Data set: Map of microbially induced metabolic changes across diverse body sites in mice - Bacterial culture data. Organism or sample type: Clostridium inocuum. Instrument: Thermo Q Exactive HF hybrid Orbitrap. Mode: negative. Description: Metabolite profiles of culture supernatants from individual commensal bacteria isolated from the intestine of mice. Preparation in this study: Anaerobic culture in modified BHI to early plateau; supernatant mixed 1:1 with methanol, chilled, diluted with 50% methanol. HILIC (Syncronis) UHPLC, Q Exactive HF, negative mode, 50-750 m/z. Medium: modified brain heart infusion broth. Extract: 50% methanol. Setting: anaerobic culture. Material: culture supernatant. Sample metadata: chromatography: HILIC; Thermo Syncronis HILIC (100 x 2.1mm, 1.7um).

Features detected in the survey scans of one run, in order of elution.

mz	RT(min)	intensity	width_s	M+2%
88.988	8.77	5.9e4	5	-
198.892	8.77	4.3e4	4	-
216.927	8.77	4.1e4	4	-
133.014	8.77	2.7e4	5	-
78.972	8.77	2.4e4	6	-
287.993	8.77	2.2e4	4	-
78.946	8.77	2.1e4	5	-
241.891	8.77	1.8e4	6	-
80.963	8.77	1.7e4	4	-
251.876	8.77	1.5e4	4	-
237.896	8.77	1.5e4	3	-
129.019	8.77	1.5e4	6	-
117.019	8.77	1.2e4	12	-
179.884	8.77	1.1e4	4	-
119.975	8.77	1.0e4	8	-
386.275	8.77	1.0e4	4	-
217.853	8.77	1.0e4	4	-
142.974	8.78	8.9e4	6	-
251.912	8.78	7.8e4	5	-
208.916	8.78	7.5e4	4	-
147.029	8.78	6.1e4	5	-
112.040	8.78	5.6e4	5	-
190.017	8.78	5.0e4	5	-
57.975	8.78	4.5e4	7	-
278.897	8.78	4.3e4	4	-
216.853	8.78	4.2e4	5	-
402.197	8.78	2.4e4	3	-
149.045	8.78	1.7e4	7	-
248.908	8.78	1.4e4	5	-
198.894	8.78	1.3e4	4	-
504.145	8.78	1.3e4	5	-
306.967	8.78	1.2e4	4	-
270.930	8.78	1.2e4	4	-
180.921	8.78	1.1e4	4	-
61.988	8.79	9.3e4	7	-
165.018	8.79	8.7e4	7	-
178.948	8.79	7.3e4	7	-
137.035	8.79	5.9e4	75	-
296.064	8.79	5.6e4	8	27
304.912	8.79	4.1e4	5	-
242.942	8.79	3.8e4	8	-
161.045	8.79	2.6e4	9	-
78.972	8.79	2.5e4	7	-
549.177	8.79	1.8e4	3	-
515.317	8.79	1.8e4	3	-
647.270	8.79	1.8e4	3	-
550.189	8.79	1.6e4	3	-
215.066	8.79	1.5e4	7	-
310.878	8.79	1.1e4	4	-
278.980	8.79	1.0e4	6	-
275.123	8.81	5.7e4	3	-
114.934	8.81	4.8e4	79	-
172.910	8.81	9.3e3	13	-
282.156	8.82	6.2e4	3	-
117.928	8.83	9.3e4	91	-
175.959	8.83	7.9e4	6	-
100.926	8.83	3.1e4	2	-
118.926	8.83	2.1e4	73	-
174.998	8.83	1.7e4	7	-
195.905	8.83	1.3e4	8	-
171.910	8.84	7.0e4	10	-
117.919	8.84	4.4e4	5	-
301.198	8.84	1.8e4	2	-
229.951	8.84	1.3e4	37	-
398.250	8.84	9.9e3	3	-
516.230	8.86	2.3e4	4	-
273.192	8.86	2.3e4	3	-
132.867	8.87	6.3e4	10	-
100.926	8.88	5.6e4	4	-
146.927	8.88	1.2e4	5	-
145.931	8.89	4.2e4	36	-
188.949	8.89	2.8e4	12	-
273.977	8.89	1.8e4	21	-
245.946	8.89	1.6e4	27	-
530.292	8.89	1.5e4	2	-
173.962	8.89	1.4e4	28	-
425.079	8.89	1.0e4	2	-
116.035	8.91	2.7e4	113	-
157.967	8.91	2.0e4	28	-
244.967	8.91	1.1e4	18	-
100.926	8.92	5.0e4	5	-
569.681	8.92	1.4e4	5	-
119.924	8.92	1.2e4	4	-
172.946	8.93	1.8e4	19	-
100.952	8.95	2.3e4	19	-
202.957	8.95	1.4e4	30	-
578.686	8.97	3.0e4	5	-
100.914	8.97	2.2e4	7	-
115.897	8.97	1.8e4	7	-
117.919	8.98	8.1e4	78	-
98.971	8.98	1.1e4	58	-
160.935	9.00	1.6e4	96	-
61.988	9.00	1.5e4	8	-
233.930	9.00	1.1e4	11	-
331.103	9.00	1.0e4	3	-
100.926	9.01	5.6e4	4	-
100.926	9.03	6.3e4	12	-
97.931	9.03	2.9e4	16	-
331.106	9.05	2.3e4	24	-
331.103	9.05	1.3e4	18	-
100.926	9.06	6.2e4	3	-
116.035	9.06	2.6e4	3	-
117.924	9.06	2.3e4	31	-
115.897	9.06	2.0e4	11	-
119.924	9.06	1.4e4	11	-
144.890	9.06	1.1e4	13	-
146.927	9.08	2.0e4	33	-
83.930	9.08	1.3e4	20	-
183.933	9.10	6.8e4	52	-
193.926	9.11	1.9e4	18	-
97.931	9.13	3.1e4	19	-
158.900	9.13	1.4e4	24	-
115.897	9.16	1.9e4	8	-
102.932	9.19	9.3e4	80	-
61.988	9.20	1.2e4	35	-
115.897	9.21	1.6e4	3	-
129.936	9.22	3.3e4	105	-
116.035	9.22	2.8e4	10	-
146.921	9.24	5.6e4	84	-
100.926	9.26	6.0e4	4	-
100.914	9.26	2.2e4	7	-
134.864	9.27	4.2e4	17	-
116.035	9.27	2.9e4	3	-
224.802	9.27	2.5e4	67	-
100.952	9.27	2.3e4	19	-
136.862	9.27	2.1e4	14	-
115.943	9.27	2.1e4	19	-
144.955	9.27	1.2e4	29	-
155.873	9.29	1.3e4	35	-
286.094	9.29	1.1e4	69	-
186.903	9.29	9.6e3	48	-
144.955	9.32	1.0e4	24	-
116.035	9.34	3.1e4	5	-
100.914	9.34	2.4e4	7	-
100.926	9.35	6.7e4	8	-
83.930	9.38	1.4e4	8	-
331.103	9.38	1.3e4	5	-
84.938	9.40	9.4e3	7	-
100.926	9.41	5.2e4	4	-
116.035	9.41	3.0e4	6	-
158.900	9.41	1.2e4	27	-
136.892	9.43	1.5e4	92	-
100.926	9.44	5.8e4	11	-
97.931	9.44	2.6e4	5	-
137.891	9.44	1.8e4	36	-
189.920	9.45	2.7e4	82	-
100.914	9.45	2.1e4	6	-
115.897	9.45	1.8e4	6	-
144.890	9.45	1.1e4	17	-
101.941	9.46	2.8e4	32	-
146.927	9.48	1.6e4	3	-
119.924	9.50	1.3e4	9	-
331.106	9.51	1.9e4	9	-
352.852	9.51	1.1e4	78	-
134.896	9.58	9.4e3	42	-
100.926	9.59	5.0e4	5	-
331.106	9.60	1.8e4	5	-
115.944	9.60	1.6e4	31	-
100.914	9.62	2.1e4	19	-
115.897	9.62	1.8e4	11	-
144.891	9.62	1.1e4	27	-
100.926	9.65	5.2e4	3	-
145.931	9.65	2.1e4	21	-
132.867	9.67	3.0e4	39	-
313.835	9.67	1.2e4	62	-
119.924	9.67	1.1e4	5	-
100.926	9.68	5.1e4	4	-
146.927	9.70	1.8e4	36	-
312.835	9.72	4.4e4	69	7
132.900	9.72	3.2e4	85	-
200.858	9.72	2.6e4	61	-
137.891	9.72	2.0e4	57	-
100.926	9.73	5.2e4	5	-
96.969	9.73	3.6e4	7	-
331.106	9.73	1.8e4	11	-
117.055	9.73	1.6e4	26	-
179.891	9.74	1.4e4	79	-
135.894	9.75	6.4e4	110	-
100.926	9.77	4.9e4	5	-
144.066	9.78	1.7e4	211	-
115.897	9.79	1.7e4	6	-
100.914	9.79	1.6e4	5	-
119.907	9.80	4.8e4	106	-
96.969	9.80	3.6e4	5	-
328.808	9.80	3.5e4	77	-
116.035	9.80	3.3e4	52	-
100.926	9.82	4.0e4	3	-
331.106	9.84	1.5e4	11	-
101.941	9.86	2.2e4	6	-
146.938	9.87	3.2e4	37	-
100.914	9.87	1.7e4	11	-
100.926	9.88	4.7e4	6	-
97.931	9.91	1.9e4	5	-
96.969	9.94	2.5e4	7	-
145.931	9.99	1.4e4	42	-
121.904	10.02	1.5e4	100	-
331.106	10.03	1.3e4	16	-
96.969	10.04	2.3e4	3	-
114.934	10.04	2.0e4	6	-
97.931	10.04	1.8e4	39	-
115.944	10.04	1.2e4	8	-
100.926	10.06	3.9e4	14	-
101.941	10.06	2.1e4	7	-
100.952	10.10	1.4e4	13	-
100.926	10.13	3.1e4	7	-
96.969	10.15	2.1e4	11	-
100.926	10.16	3.8e4	8	-
114.934	10.21	2.0e4	6	-
117.055	10.22	1.1e4	11	-
127.870	10.23	1.3e4	33	-
100.926	10.26	2.9e4	5	-
153.868	10.30	3.3e4	135	-
96.969	10.30	1.8e4	4	-
115.943	10.30	1.1e4	8	-
117.928	10.31	3.9e4	23	-
180.973	10.37	1.4e4	55	-
331.106	10.40	9.9e3	7	-
215.867	10.41	7.1e4	99	-
101.941	10.41	1.4e4	4	-
100.926	10.44	2.4e4	5	-
257.818	10.44	1.0e4	20	-
96.969	10.46	1.6e4	31	-
331.106	10.50	1.1e4	5	-
100.914	10.50	1.0e4	13	-
205.839	10.51	9.0e4	98	-
142.928	10.51	4.7e4	33	-
161.849	10.51	9.5e3	83	-
217.864	10.53	4.8e4	93	-
209.833	10.53	2.6e4	94	-
117.919	10.54	3.4e4	4	-
127.870	10.54	1.7e4	67	-
101.941	10.54	1.3e4	9	-
207.836	10.56	8.1e4	99	-
125.873	10.56	2.6e4	95	-
100.926	10.59	2.5e4	6	-
116.035	10.61	2.3e4	18	-
117.919	10.64	3.1e4	9	-
144.066	10.64	1.4e4	35	-
117.928	10.65	3.1e4	4	-
101.941	10.66	1.3e4	11	-
331.106	10.77	9.8e3	36	-
101.941	10.83	1.1e4	7	-
197.807	10.90	4.7e4	71	-
117.928	10.93	2.7e4	4	-
199.804	10.93	2.2e4	70	-
101.941	10.94	1.0e4	9	-
97.931	10.94	9.6e3	15	-
195.810	10.95	3.8e4	69	-
116.035	10.97	2.0e4	6	-
257.818	10.98	9.7e3	7	-
100.926	11.03	1.5e4	4	-
117.919	11.04	2.7e4	9	-
116.035	11.07	2.3e4	4	-
100.926	11.07	1.8e4	7	-
101.941	11.12	9.9e3	5	-
116.035	11.13	2.1e4	5	-
142.928	11.14	4.0e4	33	-
117.919	11.20	2.6e4	6	-
117.928	11.21	2.5e4	11	-
116.035	11.23	2.0e4	4	-
117.919	11.27	2.9e4	11	-
116.035	11.27	1.8e4	4	-
117.928	11.36	2.5e4	5	-
96.960	11.41	1.5e4	20	-
117.919	11.46	2.7e4	5	-
100.926	11.47	1.1e4	5	-
117.928	11.49	2.7e4	6	-
207.836	11.50	4.6e4	10	-
101.941	11.50	9.8e3	28	-
117.928	11.57	2.5e4	5	-
116.035	11.57	2.2e4	34	-
117.919	11.59	3.0e4	7	-
114.934	11.59	1.3e4	36	-
100.926	11.62	1.6e4	5	-
117.928	11.65	2.6e4	5	-
117.919	11.65	2.6e4	6	-
207.836	11.68	4.0e4	5	-
114.934	11.68	1.1e4	3	-
331.106	11.68	9.6e3	6	-
117.928	11.69	2.7e4	18	-
331.106	11.80	1.1e4	12	-
114.934	11.83	1.3e4	17	-
